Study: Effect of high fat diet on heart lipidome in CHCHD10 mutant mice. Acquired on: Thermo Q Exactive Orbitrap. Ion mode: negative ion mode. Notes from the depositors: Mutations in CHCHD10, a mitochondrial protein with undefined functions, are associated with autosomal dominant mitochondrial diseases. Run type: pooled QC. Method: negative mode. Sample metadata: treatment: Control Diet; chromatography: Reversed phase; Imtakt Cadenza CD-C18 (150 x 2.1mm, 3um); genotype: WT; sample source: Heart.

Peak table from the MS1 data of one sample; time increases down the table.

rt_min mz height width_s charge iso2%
7.82 1466.926 2.1e5 4 - -
7.82 1103.564 1.5e5 11 - -
7.82 1113.565 1.5e5 6 - -
7.82 543.305 1.5e5 10 - -
7.82 544.280 1.1e5 7 - -
7.82 1083.532 1.1e5 10 - -
7.82 564.287 1.1e5 8 - -
7.82 827.373 1.0e5 5 - -
7.82 627.258 1.0e5 3 - -
7.83 578.287 9.1e5 11 1 -
7.83 1051.595 5.1e5 8 1 -
7.83 1000.584 2.4e5 7 - -
7.83 633.276 2.2e5 15 - -
7.83 684.272 2.1e5 15 - -
7.83 611.271 2.1e5 10 - -
7.83 1014.537 1.8e5 5 1 -
7.83 1480.893 1.8e5 6 1 -
7.83 662.275 1.7e5 11 - -
7.83 1059.602 1.6e5 7 1 -
7.83 481.342 1.1e5 7 - -
7.84 667.395 4.4e5 7 - -
7.84 678.254 2.7e5 11 - -
7.84 628.240 2.0e5 9 1 -
7.84 1065.994 1.3e5 12 - -
7.84 599.208 1.1e5 9 - -
7.84 655.190 9.3e4 2 - -
7.84 1068.584 2.4e5 11 1 -
7.84 225.040 1.7e5 10 - -
7.84 986.617 1.4e5 3 - -
7.84 689.376 1.4e5 5 - -
7.84 1119.583 1.3e5 5 - -
7.84 480.027 1.3e5 5 - -
7.84 594.290 1.1e5 7 - -
7.85 1081.584 2.8e5 10 - -
7.85 581.261 2.0e5 12 - -
7.85 605.324 9.4e4 5 - -
7.86 538.268 5.2e5 13 - -
7.86 540.264 1.5e5 9 - -
7.86 1041.567 1.1e5 12 - -
7.86 648.222 9.1e4 6 - -
7.86 1502.876 8.6e4 8 - -
7.86 1104.567 8.0e4 11 - -
7.87 242.176 8.6e4 2 - -
7.87 623.244 8.3e4 4 - -
7.87 506.325 8.7e5 8 1 -
7.87 668.256 1.3e5 14 - -
7.87 421.272 1.3e5 6 - -
7.87 605.174 1.1e5 10 - -
7.87 987.642 8.9e4 5 1 -
7.88 606.255 1.4e5 8 - -
7.88 539.272 1.4e5 8 - -
7.88 685.275 1.1e5 4 - -
7.89 456.161 2.0e5 10 - -
7.89 430.161 1.7e5 10 - -
7.91 473.306 3.0e5 7 1 -
7.91 346.056 1.6e5 111 - -
7.91 601.271 1.1e5 15 - -
7.91 472.155 1.3e5 8 - -
7.91 309.171 8.3e4 7 - -
7.92 514.166 3.3e5 9 1 12
7.92 428.163 1.8e5 8 - -
7.92 462.127 1.7e5 6 - -
7.92 505.113 1.5e5 7 - -
7.93 738.396 2.0e5 6 1 -
7.93 503.113 1.1e5 6 - -
7.94 448.129 2.0e5 8 - -
7.94 488.075 1.2e5 8 - -
7.94 412.211 1.1e5 7 1 -
7.94 283.243 9.7e4 7 1 -
7.94 755.396 8.4e4 6 1 83
7.95 457.191 1.6e5 7 1 -
7.95 502.113 9.8e4 7 - -
7.96 446.132 6.0e5 8 1 -
7.96 427.158 5.0e5 8 - -
7.96 490.071 1.1e5 8 1 32
7.96 499.114 8.7e4 8 - -
7.96 504.114 8.5e4 7 - -
7.96 347.040 1.2e5 74 - -
7.96 754.391 9.8e4 5 - -
7.96 395.220 8.1e4 7 - -
7.97 475.163 1.4e5 8 - -
7.98 582.378 1.5e5 10 - -
8.03 623.351 4.0e5 11 - -
8.03 494.326 1.6e5 8 1 -
8.05 624.354 1.4e5 10 - -
8.06 552.368 2.5e5 8 1 6
8.06 717.354 8.5e4 10 - -
8.08 649.366 9.3e5 10 1 8
8.24 576.333 1.6e5 16 1 -
8.27 722.463 1.1e5 11 - -
8.29 582.378 6.6e5 9 1 -
8.30 554.383 1.5e5 9 1 8
8.37 494.326 1.3e5 10 1 -
8.38 602.348 5.6e5 8 1 -
8.38 690.396 3.5e5 6 - -
8.38 575.329 3.2e5 8 - -
8.38 947.353 3.2e5 7 - -
8.38 423.135 2.3e5 8 - -
8.38 585.358 1.9e5 8 1 -
8.38 577.325 1.5e5 5 1 -
8.38 539.353 1.1e5 8 1 -
8.38 558.154 1.0e5 10 1 -
8.38 353.143 9.1e4 11 - -
8.39 709.399 1.8e5 7 1 40
8.39 466.071 1.6e5 7 - -
8.39 417.213 9.3e4 8 1 -
8.40 403.158 8.8e5 8 1 7
8.40 422.132 7.4e5 8 - -
8.40 946.350 5.2e5 8 - -
8.40 481.113 2.9e5 6 1 41
8.40 451.164 2.4e5 10 1 44
8.40 706.391 2.3e5 6 1 25
8.40 479.113 2.0e5 7 - -
8.40 475.115 1.7e5 6 1 57
8.40 433.191 1.7e5 9 1 -
8.40 919.331 1.5e5 8 1 49
8.40 449.163 1.3e5 7 1 -
8.40 948.356 1.1e5 7 - -
8.40 388.211 1.0e5 7 1 -
8.40 519.151 9.7e4 8 - -
8.40 387.210 9.3e4 8 - -
8.41 929.360 2.6e5 7 1 27
8.41 424.129 2.6e5 8 1 -
8.41 478.114 2.2e5 7 - -
8.41 464.074 1.9e5 6 - -
8.41 448.156 1.7e5 9 - -
8.41 675.382 1.6e5 9 - -
8.41 480.114 1.6e5 6 - -
8.41 438.127 1.2e5 8 1 37
8.41 481.332 1.1e5 13 - -
8.41 494.161 9.0e4 9 1 -
8.41 1043.337 8.1e4 10 1 -
8.41 490.167 3.4e5 8 1 9
8.41 691.399 2.0e5 7 1 -
8.41 432.161 1.3e5 13 - -
8.43 406.161 1.1e5 13 - -
8.43 825.108 1.0e5 6 - -
8.49 594.273 1.3e5 8 - -
8.50 549.293 3.8e5 9 - -
8.50 600.290 3.4e5 8 1 8
8.50 562.292 1.8e5 7 1 -
8.50 584.275 1.4e5 8 1 -
8.50 929.638 1.3e5 6 1 23
8.50 668.278 1.2e5 8 1 -
8.50 662.260 1.2e5 6 1 -
8.50 548.276 1.1e5 8 - -
8.50 951.619 1.1e5 6 1 -
8.51 564.240 1.2e5 8 1 -
8.52 522.273 1.7e5 9 - -
8.52 617.281 9.6e4 8 - -
8.53 550.296 1.0e5 9 1 -
8.56 490.331 2.6e5 8 - -
8.59 429.174 9.5e4 7 1 -
8.59 329.249 1.8e5 8 1 -
8.59 448.148 9.9e4 8 1 -
8.63 713.131 1.2e5 9 - -
8.64 485.069 1.4e5 11 1 -
8.65 971.507 3.6e5 9 - -
8.66 494.326 4.8e5 10 1 6
8.74 466.331 1.7e5 9 - -
8.76 534.154 1.3e5 10 1 -
8.77 642.396 6.6e5 7 1 -
8.77 481.333 1.5e5 10 1 -
8.77 242.176 1.1e5 8 - -
8.77 467.169 1.1e5 7 1 -
8.77 382.162 1.0e5 16 1 -
8.77 438.119 9.9e4 7 - -
8.77 439.117 8.7e4 8 - -
8.77 249.978 8.6e4 12 - -
8.78 311.169 7.2e5 8 1 5
8.78 339.200 4.4e5 10 1 5
8.78 658.391 4.3e5 7 1 16
8.78 293.176 3.5e5 14 - -
8.78 231.932 3.1e5 11 - -
8.78 363.210 1.8e5 7 - -
8.78 440.075 1.7e5 9 1 101
8.78 236.105 9.8e4 13 - -
8.78 435.119 9.8e4 6 - -
8.79 457.113 4.0e5 7 1 38
8.79 499.364 2.0e5 7 - -
8.79 453.113 1.4e5 8 - -
8.79 364.211 1.4e5 8 - -
8.79 655.160 1.1e5 7 - -
8.79 634.882 1.0e5 8 - -
8.79 313.079 8.6e4 8 - -
8.79 325.184 7.0e5 9 1 4
8.79 466.166 3.4e5 8 - -
8.79 297.153 2.8e5 8 - -
8.79 455.113 2.5e5 8 - -
8.79 451.115 2.2e5 7 - -
8.79 424.156 2.0e5 10 - -
8.79 456.114 1.8e5 8 - -
8.79 265.148 1.4e5 8 1 -
8.79 408.161 1.2e5 16 - -
8.79 427.164 1.0e5 9 1 42
8.79 644.401 9.4e4 7 - -
8.79 650.950 8.5e4 10 1 -
8.80 454.114 2.5e5 8 - -
8.80 441.118 1.4e5 7 - -
8.81 401.132 8.9e4 10 - -
